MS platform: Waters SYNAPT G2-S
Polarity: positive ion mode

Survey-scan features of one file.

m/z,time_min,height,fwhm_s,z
373.280,6.83,3.4e3,4,-
603.327,6.83,3.2e3,14,-
611.263,6.83,3.0e3,8,-
518.746,6.83,2.6e3,5,-
664.321,6.83,2.4e3,10,-
544.261,6.85,7.2e3,12,-
423.203,6.85,6.9e3,18,-
496.286,6.85,6.4e3,6,-
842.495,6.85,5.4e3,4,-
524.248,6.85,5.1e3,16,-
579.291,6.85,4.5e3,11,-
537.269,6.85,4.2e3,14,-
564.761,6.85,4.1e3,5,-
846.888,6.85,4.1e3,4,-
471.184,6.85,3.5e3,10,-
344.121,6.85,3.3e3,5,-
601.307,6.85,3.2e3,5,-
598.274,6.85,3.1e3,9,-
625.282,6.85,3.0e3,12,-
567.274,6.87,7.8e3,9,-
372.175,6.87,7.5e3,7,-
545.292,6.87,7.4e3,7,-
669.296,6.87,7.1e3,12,-
548.291,6.87,6.9e3,11,-
148.061,6.87,5.2e3,15,-
429.232,6.87,4.7e3,8,-
554.257,6.87,4.7e3,14,1
542.282,6.87,4.6e3,7,-
631.317,6.87,4.6e3,10,-
675.328,6.87,4.4e3,8,-
538.757,6.87,4.0e3,5,-
634.313,6.87,3.0e3,10,-
342.203,6.87,2.7e3,10,-
502.244,6.87,2.6e3,6,-
578.254,6.87,2.4e3,7,-
455.115,6.88,7.6e3,5,-
225.123,6.88,5.9e3,9,-
441.198,6.88,5.8e3,4,-
469.226,6.88,5.4e3,12,-
367.196,6.88,4.5e3,14,-
